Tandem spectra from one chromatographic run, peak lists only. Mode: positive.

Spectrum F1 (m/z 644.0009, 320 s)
168.950[6], 189.162[5], 222.899[4], 238.946[5], 255.098[4], 263.253[6], 265.125[5], 274.861[6], 279.981[4], 290.933[4], 317.060[5], 331.133[4], 341.275[7], 347.054[5], 357.055[5], 436.684[5], 463.250[5], 476.262[4], 509.613[6], 511.489[5], 526.788[5], 540.015[8], 559.452[7], 579.180[8], 583.272[7], 588.555[5], 597.134[5], 597.960[7], 598.227[4], 602.022[17], 606.996[5], 609.324[5], 620.030[7], 624.463[6], 630.313[6], 644.008[100].

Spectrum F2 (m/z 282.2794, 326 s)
81.063[8], 85.117[13], 111.082[7], 139.101[9], 181.047[7], 185.208[10], 195.939[6], 246.800[7], 251.024[11], 252.271[5], 263.138[13], 264.265[8], 267.162[7], 273.131[8], 275.077[9], 282.283[100].

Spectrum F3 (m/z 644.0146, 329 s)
167.011[5], 180.097[6], 205.980[5], 268.918[7], 269.873[5], 274.937[5], 275.106[7], 282.281[6], 285.234[6], 295.284[6], 296.867[5], 339.907[6], 350.950[4], 369.168[8], 378.079[7], 413.191[5], 431.804[6], 448.730[7], 455.962[4], 463.107[7], 471.096[7], 498.179[5], 505.125[5], 509.947[8], 523.772[6], 528.636[5], 539.270[6], 545.352[5], 556.042[7], 583.336[5], 587.025[5], 595.004[5], 602.027[6], 619.094[5], 621.080[5], 644.013[100].

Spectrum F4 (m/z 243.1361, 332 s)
76.999[5], 80.950[5], 84.076[8], 85.028[8], 93.069[13], 121.099[5], 163.112[5], 174.896[8], 194.985[14], 195.929[7], 209.830[7], 213.033[6], 218.130[8], 226.179[5], 243.137[100].

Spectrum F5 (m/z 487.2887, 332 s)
84.080[9], 110.073[7], 142.090[12], 152.989[7], 162.114[10], 188.825[7], 192.961[9], 199.116[7], 204.987[7], 226.121[12], 227.139[7], 230.088[7], 240.118[7], 240.983[7], 247.075[7], 273.152[7], 291.037[9], 333.177[11], 357.240[8], 365.148[8], 367.982[9], 393.086[7], 403.095[9], 405.189[8], 419.183[9], 420.112[7], 420.223[9], 425.029[8], 426.052[7], 437.192[17], 442.199[14], 465.000[8], 469.236[10], 485.256[9], 485.787[13], 487.283[100].

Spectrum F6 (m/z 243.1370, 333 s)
84.963[6], 87.056[6], 108.049[4], 131.010[6], 192.903[6], 201.010[6], 207.103[4], 215.027[4], 218.855[4], 222.023[4], 238.911[5], 239.026[5], 243.136[100].

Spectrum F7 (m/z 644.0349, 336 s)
85.100[17], 136.921[24], 142.938[11], 154.906[12], 154.932[39], 172.944[24], 185.130[12], 189.167[14], 191.039[22], 213.940[14], 213.970[40], 220.042[14], 231.989[20], 249.907[14], 302.293[12], 323.105[14], 398.875[14], 421.169[12], 434.045[15], 499.329[19], 534.784[12], 539.278[100], 540.293[33], 541.268[22], 557.285[81], 558.284[14], 562.503[12], 580.291[22], 583.182[14], 598.299[23], 599.313[21], 602.010[19], 603.309[18], 616.323[23], 640.994[26], 641.509[15].

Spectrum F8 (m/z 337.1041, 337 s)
99.985[4], 111.114[8], 121.099[5], 131.001[4], 161.988[4], 184.069[5], 199.974[7], 205.085[4], 236.987[5], 272.135[6], 278.122[5], 285.100[4], 290.986[4], 293.214[8], 294.127[4], 297.991[6], 315.132[4], 324.977[10], 331.019[7], 331.171[6], 331.194[4], 331.221[5], 331.912[4], 333.952[4], 337.103[100].

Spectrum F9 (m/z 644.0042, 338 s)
136.922[9], 154.933[6], 172.947[19], 190.955[9], 208.966[8], 212.150[6], 213.971[15], 227.960[6], 232.119[8], 337.036[6], 351.030[8], 471.184[5], 521.279[10], 522.254[9], 531.830[5], 537.264[5], 539.267[44], 540.279[15], 541.281[7], 542.774[6], 557.284[51], 558.282[12], 559.298[11], 575.607[6], 580.298[8], 592.525[6], 592.883[8], 593.058[7], 598.295[16], 601.241[8], 616.313[18], 617.301[5], 617.339[5], 641.026[9], 642.357[7], 644.009[100].

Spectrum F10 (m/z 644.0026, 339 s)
80.949[6], 127.040[5], 136.923[10], 154.934[14], 172.929[7], 172.946[12], 188.989[6], 190.951[10], 213.967[13], 287.136[6], 313.236[5], 317.063[6], 358.247[6], 387.261[5], 519.249[7], 521.278[6], 539.277[36], 540.276[18], 557.283[56], 558.281[20], 559.271[7], 575.288[14], 580.294[22], 593.296[11], 597.034[6], 597.918[6], 598.263[6], 598.308[31], 599.305[12], 610.184[5], 616.312[6], 616.357[6], 617.328[10], 621.319[8], 640.991[11], 644.012[100].

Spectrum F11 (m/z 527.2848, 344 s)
98.986[7], 106.055[10], 135.081[9], 136.919[10], 142.904[7], 142.937[100], 143.891[8], 143.944[6], 144.930[6], 156.073[10], 160.954[30], 180.103[8], 184.954[9], 241.025[7], 262.108[7], 278.983[11], 290.873[7], 308.996[7], 313.296[7], 325.174[10], 329.176[7], 341.306[23], 341.354[9], 342.309[7], 378.966[7], 383.001[8], 397.198[6], 421.223[7], 426.169[9], 427.206[10], 453.983[11], 461.154[7], 466.984[8], 489.028[11], 493.136[7], 527.285[7].

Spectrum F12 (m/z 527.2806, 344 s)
88.036[22], 142.938[100], 144.936[14], 177.006[4], 193.045[4], 253.124[4], 273.001[6], 275.150[5], 277.932[6], 293.236[8], 302.864[5], 310.880[4], 331.168[7], 341.302[13], 342.303[9], 368.350[4], 421.295[5], 424.209[4], 437.196[6], 463.501[6], 483.975[5], 524.238[4], 524.375[4].

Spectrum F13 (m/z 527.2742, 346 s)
106.048[6], 111.115[7], 137.134[7], 142.938[100], 144.950[9], 161.953[6], 184.077[9], 193.082[9], 213.122[8], 238.992[9], 265.165[6], 297.027[8], 303.052[6], 317.675[10], 341.309[18], 342.309[6], 354.246[7], 361.209[8], 379.260[9], 391.032[15], 397.146[7], 400.269[6], 409.926[7], 421.282[14], 423.985[9], 432.507[8], 437.175[10], 484.583[8], 492.149[8], 492.294[7], 495.514[7], 497.581[10], 498.802[18], 501.061[9], 525.479[6], 527.275[25].

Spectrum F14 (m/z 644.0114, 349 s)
136.924[18], 152.015[6], 154.930[25], 172.941[25], 185.071[7], 190.955[38], 195.960[8], 208.962[8], 213.971[36], 216.965[7], 222.875[9], 317.064[8], 392.020[7], 401.780[8], 486.225[8], 521.254[12], 522.258[12], 539.271[100], 539.699[7], 540.272[24], 541.277[11], 557.280[68], 558.283[36], 559.285[12], 561.281[7], 575.294[17], 581.297[11], 593.289[13], 598.304[24], 599.331[7], 600.318[7], 616.337[22], 617.330[14], 621.330[20], 642.347[14], 644.008[96].

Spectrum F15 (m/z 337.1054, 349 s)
82.028[5], 85.100[4], 93.071[5], 124.015[6], 160.919[4], 161.013[5], 168.857[5], 183.058[6], 187.920[5], 197.085[4], 203.101[4], 228.855[4], 240.053[4], 250.940[6], 250.981[4], 251.230[7], 252.954[5], 284.031[5], 297.112[4], 302.021[5], 307.178[4], 315.017[4], 320.271[4], 331.221[5], 335.093[4], 337.104[100].

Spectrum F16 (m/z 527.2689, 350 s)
88.038[5], 135.115[5], 142.939[100], 144.940[8], 160.949[10], 186.013[5], 217.197[5], 245.936[5], 336.952[5], 341.308[6], 342.317[6], 372.769[5], 445.512[5], 461.230[5], 465.451[4], 481.159[4], 510.327[7].

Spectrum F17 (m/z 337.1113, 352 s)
125.990[8], 175.111[4], 177.022[6], 186.974[8], 203.121[4], 207.996[5], 228.909[4], 251.016[6], 254.832[8], 259.049[6], 278.221[5], 284.192[4], 295.028[4], 313.210[4], 320.300[10], 331.222[6], 331.661[6], 335.191[9], 335.260[4], 337.109[100].

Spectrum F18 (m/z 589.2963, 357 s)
99.985[7], 126.045[8], 173.089[7], 180.103[48], 197.082[7], 214.144[8], 237.054[9], 242.095[8], 259.006[9], 271.148[8], 272.129[7], 273.157[9], 275.144[9], 299.139[100], 300.134[28], 301.110[7], 301.154[78], 302.158[18], 303.164[56], 304.172[21], 343.156[21], 417.717[7], 430.157[7], 445.751[7], 464.223[35], 466.230[17], 467.211[12], 467.264[9], 468.287[7], 475.217[7], 495.583[7], 531.321[8], 532.230[7], 554.857[10], 557.661[7], 587.300[13].

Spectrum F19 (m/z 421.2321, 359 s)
85.028[9], 95.008[3], 111.059[5], 139.004[5], 146.981[6], 147.981[4], 161.132[4], 179.000[3], 204.036[3], 207.102[4], 207.173[4], 217.072[3], 221.031[4], 243.089[5], 261.103[5], 262.103[3], 270.074[8], 284.026[3], 293.200[5], 311.033[5], 319.188[4], 321.145[15], 331.266[4], 337.197[19], 338.206[5], 338.912[3], 342.193[3], 346.937[5], 355.216[24], 356.214[3], 363.200[4], 373.222[13], 395.014[4], 400.482[4], 419.180[22], 421.228[100].

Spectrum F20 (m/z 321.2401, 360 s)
111.021[4], 111.117[4], 123.116[5], 130.051[4], 138.091[7], 167.149[4], 176.122[6], 186.925[5], 190.056[7], 226.210[5], 235.135[4], 251.152[4], 259.959[4], 263.230[5], 285.063[6], 294.978[4], 297.926[6], 298.904[4], 300.918[7], 305.260[5], 308.075[5], 316.666[3], 319.204[11], 321.239[100].

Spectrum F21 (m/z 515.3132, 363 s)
158.153[59], 207.116[54], 217.059[67], 227.125[69], 231.029[46], 233.151[56], 244.303[90], 245.101[46], 262.248[51], 276.861[54], 295.159[59], 336.262[62], 338.211[51], 342.007[74], 344.135[85], 359.239[49], 362.768[72], 364.103[51], 390.127[62], 398.202[46], 420.012[46], 431.134[72], 442.212[59], 448.842[46], 457.770[44], 458.065[72], 460.507[62], 462.159[54], 462.226[74], 463.205[46], 468.206[64], 469.273[51], 475.209[44], 481.032[77], 499.080[100], 503.666[51].

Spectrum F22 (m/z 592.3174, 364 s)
180.104[20], 181.104[7], 213.139[6], 243.150[5], 271.145[9], 273.156[7], 299.135[10], 300.139[4], 301.156[100], 302.160[23], 303.168[26], 304.173[7], 388.904[4], 466.232[7], 592.318[12].

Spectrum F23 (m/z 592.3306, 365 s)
180.101[27], 273.165[6], 299.142[18], 301.157[100], 302.166[15], 303.172[31], 304.173[8], 305.181[5], 343.176[6], 466.238[22], 484.159[5], 569.039[5].

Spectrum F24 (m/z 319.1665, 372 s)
79.055[8], 115.998[5], 128.954[12], 149.062[7], 179.970[7], 205.018[6], 205.154[6], 215.024[7], 220.012[9], 239.132[6], 258.042[7], 259.130[8], 259.973[7], 270.168[6], 275.158[13], 276.130[9], 279.184[7], 293.071[10], 293.945[7], 319.164[100].

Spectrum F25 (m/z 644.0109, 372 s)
86.059[8], 98.983[6], 104.096[6], 137.131[6], 149.021[9], 184.081[11], 217.047[6], 225.938[7], 231.968[5], 233.044[8], 299.136[9], 304.905[5], 314.277[6], 317.056[10], 337.100[5], 341.332[8], 358.177[9], 360.885[7], 390.839[6], 467.239[9], 473.581[7], 486.995[5], 501.075[7], 501.243[7], 517.183[5], 529.173[5], 540.204[7], 543.299[7], 574.544[10], 592.402[7], 603.770[9], 626.351[6], 628.242[7], 641.009[9], 642.284[7], 644.015[100].

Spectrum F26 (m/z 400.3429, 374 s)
85.029[35], 86.082[6], 116.972[6], 126.085[5], 133.968[12], 137.026[7], 144.102[10], 149.987[6], 169.013[8], 199.075[6], 230.898[11], 249.226[5], 250.204[10], 268.082[6], 283.242[7], 298.284[5], 298.307[7], 306.983[5], 316.978[8], 331.206[7], 343.266[5], 346.974[7], 347.001[8], 351.137[6], 357.857[7], 360.000[7], 366.994[9], 369.703[6], 377.996[13], 381.661[6], 386.978[8], 388.008[11], 393.964[6], 398.266[6], 398.325[8], 400.338[100].

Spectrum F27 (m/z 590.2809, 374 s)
166.090[5], 180.103[26], 181.107[5], 225.098[6], 242.142[5], 254.817[5], 291.738[5], 297.126[6], 299.140[100], 300.141[18], 301.153[20], 302.156[7], 303.171[26], 304.172[5], 464.211[8], 465.228[6], 466.237[7].

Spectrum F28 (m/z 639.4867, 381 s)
321.208[24], 339.171[4], 339.222[82], 340.225[14], 341.226[7], 343.212[4], 357.232[87], 358.234[24], 375.194[5], 375.243[43], 376.236[4], 639.487[100].

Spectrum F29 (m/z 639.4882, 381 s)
79.091[6], 136.074[6], 216.985[6], 240.996[8], 249.165[6], 285.285[6], 301.180[8], 303.285[6], 313.268[6], 320.234[7], 321.216[23], 322.211[21], 323.219[7], 331.950[6], 339.174[8], 339.223[100], 340.182[7], 341.302[6], 357.088[8], 357.231[78], 358.230[30], 364.170[6], 375.191[5], 375.242[29], 377.245[6], 467.416[8], 495.499[7], 537.286[11], 559.078[7], 564.749[6], 578.106[9], 595.463[6], 618.351[5], 626.334[6], 637.292[5], 639.485[98].

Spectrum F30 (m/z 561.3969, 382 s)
83.085[7], 102.056[10], 128.986[8], 140.063[9], 143.961[6], 147.116[7], 152.990[9], 158.964[7], 158.994[7], 184.981[7], 237.032[7], 254.135[8], 258.962[9], 287.090[9], 308.132[8], 337.213[9], 348.900[8], 360.765[9], 366.988[8], 375.182[7], 387.258[9], 401.109[9], 401.809[7], 402.898[7], 404.229[8], 470.955[12], 498.170[7], 500.251[8], 509.196[8], 514.089[7], 517.332[7], 533.868[10], 550.242[10], 555.602[8], 558.313[8], 561.399[100].

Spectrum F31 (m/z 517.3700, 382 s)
86.095[15], 104.104[15], 106.065[5], 113.132[8], 117.993[7], 131.002[6], 146.979[5], 184.055[6], 218.924[5], 263.016[8], 282.281[6], 285.176[5], 287.964[6], 308.022[8], 317.197[5], 333.082[8], 340.224[7], 371.162[5], 371.267[10], 373.240[7], 400.821[9], 421.193[7], 450.370[5], 453.690[10], 454.958[7], 459.248[7], 464.344[10], 469.136[5], 475.030[7], 493.724[6], 494.429[8], 499.330[5], 499.382[8], 515.321[9], 515.519[7], 517.371[100].

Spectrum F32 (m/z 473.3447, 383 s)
147.112[6], 151.969[7], 187.010[7], 189.919[4], 226.081[6], 228.992[11], 242.970[9], 268.216[6], 284.897[6], 285.176[4], 299.243[5], 309.174[5], 320.001[5], 346.273[10], 348.912[5], 352.287[5], 355.225[8], 381.148[5], 383.860[5], 417.183[5], 428.945[6], 432.068[4], 433.173[4], 470.001[6], 471.357[5], 473.347[100].

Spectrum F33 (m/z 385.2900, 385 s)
82.942[5], 102.004[6], 111.079[8], 123.122[6], 156.078[6], 196.954[6], 204.928[4], 204.973[6], 218.971[7], 225.943[4], 228.905[6], 243.943[5], 247.947[5], 269.145[5], 292.954[5], 293.121[6], 297.168[6], 300.867[5], 328.022[5], 331.256[5], 332.175[6], 337.327[5], 340.192[7], 341.028[10], 344.243[6], 350.032[6], 351.026[7], 352.796[5], 357.160[5], 364.237[7], 367.343[6], 369.286[4], 373.213[6], 375.246[5], 382.949[6], 385.292[100].

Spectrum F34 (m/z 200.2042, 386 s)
80.953[9], 83.080[4], 84.086[8], 99.040[8], 116.109[6], 147.077[4], 149.958[5], 154.085[6], 155.087[4], 156.985[6], 176.033[6], 176.968[10], 178.113[8], 182.188[8], 195.967[6], 200.201[100].

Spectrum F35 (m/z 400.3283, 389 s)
85.026[100], 103.043[14], 115.962[22], 126.087[15], 133.971[41], 143.019[30], 144.098[26], 147.115[16], 160.104[18], 233.020[22], 239.048[22], 245.940[17], 257.137[15], 267.921[15], 269.919[19], 274.924[13], 280.069[28], 295.983[26], 311.229[14], 316.158[23], 338.204[22], 340.335[18], 341.273[42], 342.269[19], 355.210[16], 358.355[15], 362.237[14], 365.305[27], 368.005[18], 368.974[26], 376.329[26], 377.013[29], 377.993[35], 378.695[19], 398.330[21].

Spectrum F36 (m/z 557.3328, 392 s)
100.076[5], 121.077[4], 151.006[8], 174.918[6], 225.095[5], 244.001[7], 284.948[9], 295.147[6], 313.277[6], 324.115[5], 330.150[5], 343.107[6], 353.171[5], 377.198[5], 403.048[6], 448.229[5], 485.051[9], 492.980[9], 501.305[5], 501.339[5], 503.211[5], 507.153[5], 508.203[5], 513.977[4], 517.028[5], 520.283[6], 535.360[9], 538.356[4], 538.469[6], 539.461[5], 554.288[4], 555.278[14], 555.346[12], 555.437[5], 557.331[100].

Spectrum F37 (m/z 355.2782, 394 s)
90.977[50], 109.102[35], 145.106[56], 174.134[38], 185.082[50], 196.950[44], 197.985[40], 216.000[42], 251.165[54], 255.065[58], 291.025[65], 292.987[46], 303.724[71], 313.128[58], 331.218[48], 331.271[40], 331.299[94], 332.307[52], 340.353[44], 353.264[100].

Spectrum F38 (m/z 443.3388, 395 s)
80.912[10], 113.095[6], 136.996[7], 161.984[6], 165.088[24], 173.023[8], 181.081[7], 183.080[9], 191.014[8], 229.051[25], 243.191[6], 260.998[6], 311.025[7], 326.856[7], 338.199[11], 373.225[8], 374.230[6], 375.252[6], 376.953[6], 390.850[8], 394.964[6], 404.899[10], 407.200[7], 416.994[7], 421.025[7], 421.148[12], 421.190[6], 441.265[5], 443.338[100].

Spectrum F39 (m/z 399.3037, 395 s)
85.031[12], 97.100[4], 100.111[6], 101.099[5], 105.034[6], 105.068[6], 115.964[9], 116.000[4], 117.956[5], 125.993[5], 128.951[5], 133.977[8], 193.052[5], 199.067[7], 227.224[5], 247.929[5], 271.933[5], 274.928[4], 276.113[4], 291.222[4], 292.935[9], 296.326[5], 297.137[4], 322.282[5], 323.948[5], 330.204[5], 356.997[10], 358.083[5], 367.260[6], 368.252[6], 373.950[5], 377.004[8], 382.339[5], 388.765[5], 389.687[6], 399.306[100].

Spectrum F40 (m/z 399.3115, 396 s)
79.054[4], 80.945[7], 85.026[20], 86.096[7], 96.921[5], 123.116[6], 131.003[9], 135.972[5], 145.103[4], 177.976[7], 178.993[4], 185.133[6], 189.077[5], 243.944[4], 251.084[5], 258.037[4], 264.269[5], 270.922[7], 280.107[7], 293.215[4], 296.173[5], 296.292[6], 304.976[5], 318.212[7], 339.121[7], 341.226[5], 354.952[5], 358.734[7], 367.768[6], 379.001[10], 379.022[9], 380.257[7], 391.773[10], 399.308[100].

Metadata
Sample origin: Homo sapiens
MS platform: impact
Study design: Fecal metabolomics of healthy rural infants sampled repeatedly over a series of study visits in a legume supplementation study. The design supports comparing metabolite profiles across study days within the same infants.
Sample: method: C18 reverse phase, ESI positive, Maxis Impact HD; material: feces; time: day 12; clinical group: healthy; extract: ethanol-water (9:1)
Study: Malawi Legume Study
MassIVE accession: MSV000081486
